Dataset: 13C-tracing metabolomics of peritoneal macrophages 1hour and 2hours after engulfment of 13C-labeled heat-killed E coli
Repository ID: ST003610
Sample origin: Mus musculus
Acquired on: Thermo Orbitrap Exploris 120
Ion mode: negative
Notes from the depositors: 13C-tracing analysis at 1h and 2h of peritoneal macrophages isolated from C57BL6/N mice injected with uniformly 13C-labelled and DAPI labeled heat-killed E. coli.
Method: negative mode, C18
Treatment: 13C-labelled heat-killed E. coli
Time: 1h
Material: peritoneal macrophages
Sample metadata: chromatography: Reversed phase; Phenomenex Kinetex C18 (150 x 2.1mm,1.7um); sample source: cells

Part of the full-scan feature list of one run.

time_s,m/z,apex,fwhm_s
184,125.900,1.3e5,11
184,114.949,1.1e5,4
184,728.559,9.9e4,6
184,657.455,9.0e4,2
184,682.548,8.5e4,2
184,80.917,6.3e5,76
184,138.890,2.1e5,5
184,499.250,1.9e5,17
184,793.558,1.3e5,17
184,537.489,1.1e5,1
184,725.995,1.1e5,4
184,121.016,8.8e4,11
184,375.286,8.8e4,2
184,349.073,8.3e4,1
184,799.550,2.1e5,4
184,362.283,2.1e5,1
184,521.333,1.5e5,3
184,563.504,1.2e5,2
184,680.477,1.1e5,5
184,481.313,9.1e4,3
184,365.252,7.1e5,17
184,84.009,4.6e5,25
184,587.453,1.7e5,2
184,339.207,1.5e5,2
184,844.644,1.5e5,7
184,345.175,1.3e5,10
184,365.294,1.2e5,8
184,337.018,9.4e4,5
185,377.237,7.6e5,2
185,276.054,4.4e5,60
185,755.641,3.2e5,2
185,370.262,3.1e5,28
185,443.356,1.7e5,3
185,67.950,1.3e5,2
185,847.564,1.3e5,9
185,458.261,1.1e5,3
185,445.248,9.8e4,6
185,407.060,8.1e4,6
185,509.381,3.7e5,11
185,483.328,2.8e5,12
185,91.317,2.8e5,14
185,803.556,2.7e5,28
185,127.341,1.7e5,4
185,740.539,1.1e5,2
185,743.543,1.1e5,5
185,381.240,1.0e5,3
185,365.235,1.0e5,3
185,579.358,1.0e5,5
185,169.834,9.9e4,11
185,631.365,9.0e4,4
185,700.486,8.8e4,3
185,828.568,7.0e5,54
185,65.260,2.0e5,70
185,157.863,1.9e5,11
185,781.572,1.2e5,4
185,91.816,1.2e5,8
185,341.167,1.0e5,3
185,375.301,8.3e4,2
185,539.391,1.3e5,17
185,471.274,1.3e5,14
185,836.543,1.1e5,2
185,669.298,1.1e5,9
185,871.582,1.1e5,2
185,396.296,1.0e5,4
185,530.301,1.0e5,3
186,389.325,1.8e5,3
186,116.932,1.9e5,3
186,682.547,1.4e5,8
186,791.402,9.5e4,6
186,369.268,4.9e5,2
186,134.897,2.6e5,5
186,790.539,1.5e5,3
186,127.341,1.4e5,2
186,812.544,1.1e5,5
186,737.493,1.1e5,2
186,469.309,1.0e5,2
186,336.966,8.6e4,4
187,158.912,1.3e5,26
187,808.513,1.3e5,7
187,65.015,1.2e5,5
187,688.493,1.1e5,2
187,161.914,8.8e4,2
187,780.472,1.4e5,5
187,281.129,1.0e5,10
187,805.553,9.4e4,2
187,365.250,5.2e5,12
187,681.543,1.6e5,6
187,146.997,2.5e5,20
187,339.231,1.5e5,7
187,604.355,1.2e5,3
187,575.483,1.0e5,2
187,80.280,9.1e4,17
187,538.396,9.0e4,5
188,761.534,1.9e5,4
188,714.428,1.2e5,16
188,705.572,1.1e5,12
188,277.058,1.0e5,8
188,736.528,9.8e4,4
188,714.508,8.6e4,5
188,278.188,8.6e4,2
188,343.241,3.8e5,2
188,637.560,2.5e5,3
188,389.292,2.4e5,6
188,366.222,1.9e5,6
188,185.075,1.3e5,2
188,91.816,1.1e5,3
188,168.989,8.6e4,1
188,481.116,8.3e4,1
188,367.256,4.0e5,4
188,611.329,9.7e4,2
188,687.578,9.0e4,5
189,369.268,5.9e5,3
189,829.571,4.3e5,49
189,345.168,3.1e5,29
189,75.284,2.3e5,19
189,365.289,1.5e5,5
189,538.378,9.0e4,6
189,777.563,8.8e4,4
189,112.986,6.5e5,24
189,393.278,3.2e5,2
189,511.340,1.8e5,2
189,793.559,1.1e5,1
189,344.170,2.3e5,4
189,651.515,9.7e4,3
189,582.404,9.0e4,4
189,573.323,1.4e5,4
189,737.495,1.1e5,2
189,91.816,1.0e5,4
189,199.007,8.3e4,6
190,511.334,1.5e5,8
190,377.299,1.2e5,5
190,89.024,1.1e5,4
190,281.129,9.7e4,5
190,83.025,5.8e5,2
190,484.331,9.8e4,5
190,311.981,8.2e4,4
190,753.547,8.0e4,3
191,369.268,5.4e5,11
191,420.153,3.0e5,32
191,847.563,1.5e5,9
191,599.544,1.4e5,3
191,915.596,1.2e5,4
191,826.596,1.0e5,12
191,823.564,1.0e5,5
191,411.288,9.6e4,2
191,575.248,9.3e4,3
191,767.521,8.9e4,5
191,331.284,8.6e4,2
191,515.351,1.3e5,5
191,97.328,1.1e5,4
191,336.966,9.1e4,2
191,662.378,8.8e4,2
191,255.088,8.8e4,4
191,269.249,4.1e5,3
191,275.071,1.8e5,4
191,699.517,1.4e5,11
191,135.042,1.3e5,12
191,349.073,1.0e5,6
191,377.086,9.3e4,6
191,177.913,4.3e5,21
191,687.981,1.7e5,4
191,270.252,1.4e5,2
191,685.463,1.3e5,16
191,112.015,1.1e5,7
191,159.942,1.1e5,11
191,461.283,9.5e4,2
191,645.131,9.5e4,1
191,396.296,8.7e4,3
192,118.927,7.3e5,19
192,941.612,2.2e5,4
192,185.075,9.4e4,2
192,315.254,9.4e4,8
192,850.647,8.9e4,4
192,160.868,1.1e5,6
192,677.448,8.6e4,2
192,344.175,6.4e5,35
192,433.167,3.1e5,37
192,273.075,2.9e5,32
192,587.356,2.6e5,6
192,586.362,2.1e5,19
192,648.308,1.8e5,7
192,660.381,1.7e5,10
192,831.568,1.5e5,6
192,846.637,1.4e5,6
192,365.237,1.4e5,9
192,536.406,1.2e5,3
192,518.281,1.1e5,22
192,381.240,1.1e5,5
192,734.436,1.1e5,3
192,712.987,1.0e5,4
192,505.206,9.3e4,7
192,780.472,8.8e4,4
192,736.487,8.5e4,3
192,579.358,1.2e5,3
192,291.067,1.1e5,10
192,199.007,9.0e4,2
193,342.173,6.8e5,42
193,134.897,2.7e5,5
193,591.334,1.6e5,12
193,435.164,1.5e5,6
